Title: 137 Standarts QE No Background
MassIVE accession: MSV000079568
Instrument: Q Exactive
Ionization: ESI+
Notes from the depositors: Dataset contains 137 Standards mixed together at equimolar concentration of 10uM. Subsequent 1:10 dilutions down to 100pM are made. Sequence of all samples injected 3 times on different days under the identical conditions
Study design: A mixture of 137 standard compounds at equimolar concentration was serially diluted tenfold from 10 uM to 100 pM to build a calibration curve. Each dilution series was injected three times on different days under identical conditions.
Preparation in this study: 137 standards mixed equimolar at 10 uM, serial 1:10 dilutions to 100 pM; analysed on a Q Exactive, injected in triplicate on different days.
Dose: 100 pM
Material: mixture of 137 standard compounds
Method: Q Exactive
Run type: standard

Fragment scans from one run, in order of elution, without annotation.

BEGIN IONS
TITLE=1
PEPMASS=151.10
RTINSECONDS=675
83.0612 56
84.0564 60
93.0705 25
107.0861 180
109.0651 28
109.0766 85
109.1016 46
110.0717 370
111.0795 735
123.0801 29
124.0873 115
133.1015 23
134.0714 79
151.0980 999
END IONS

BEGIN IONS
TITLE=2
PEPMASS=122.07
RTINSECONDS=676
81.0454 277
82.0532 250
95.0610 200
105.0453 35
122.0717 999
END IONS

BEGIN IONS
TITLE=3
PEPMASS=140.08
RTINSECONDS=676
82.0658 42
97.0766 73
98.0719 999
98.9619 79
99.0559 322
99.0922 48
111.0922 33
112.0874 38
116.9723 680
122.0716 464
123.0559 70
123.0922 122
140.0820 695
END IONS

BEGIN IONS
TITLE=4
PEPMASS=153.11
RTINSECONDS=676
82.0533 33
83.0498 53
85.0767 63
93.0706 49
95.0496 32
95.0609 118
95.0862 36
97.0653 86
107.0859 62
109.1017 56
110.0717 103
111.0802 55
111.0920 147
112.0874 999
121.0286 33
123.0794 35
135.1170 55
136.0872 271
153.1136 389
END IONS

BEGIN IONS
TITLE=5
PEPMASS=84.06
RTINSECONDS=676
83.0610 9
84.0451 784
84.0564 999
84.0644 536
84.0814 161
END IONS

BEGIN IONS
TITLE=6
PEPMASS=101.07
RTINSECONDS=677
76.0401 14
83.0498 354
83.0860 11
84.0451 13
84.0689 166
84.0815 236
86.0436 37
86.0846 46
89.0027 160
90.0012 58
98.0079 86
99.0066 47
101.0715 999
END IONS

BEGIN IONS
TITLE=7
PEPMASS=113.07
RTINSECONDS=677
82.0657 42
83.0610 999
85.0654 37
85.0765 43
90.0014 220
95.0498 111
95.0607 68
95.0861 146
96.0814 632
99.0065 81
113.0716 233
END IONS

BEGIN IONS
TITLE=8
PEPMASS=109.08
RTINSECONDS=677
79.0548 19
81.0342 121
81.0706 80
82.0657 142
86.0073 16
92.0500 23
109.0765 999
END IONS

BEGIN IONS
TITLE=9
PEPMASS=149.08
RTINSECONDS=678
80.0501 18
81.0453 84
83.0608 23
85.0401 20
93.0341 23
93.0703 72
95.0611 17
107.0608 111
108.0563 131
108.0686 228
115.0281 18
121.0288 399
121.1014 84
121.9664 19
122.0716 520
131.0496 31
132.0555 30
140.0822 103
149.0824 999
END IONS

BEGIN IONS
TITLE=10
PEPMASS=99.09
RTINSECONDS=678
79.0548 32
81.0705 199
82.0658 999
88.0049 288
97.0101 158
99.0921 277
END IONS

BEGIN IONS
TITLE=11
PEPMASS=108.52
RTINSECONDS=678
76.9510 145
79.0551 197
80.0502 682
80.0579 243
81.0342 980
81.0454 365
81.0706 999
82.0657 836
92.0501 231
END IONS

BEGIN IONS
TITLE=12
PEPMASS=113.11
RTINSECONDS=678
83.0610 999
85.0653 41
90.0014 131
95.0498 119
95.0609 61
95.0861 190
96.0813 579
99.0062 44
113.1076 379
END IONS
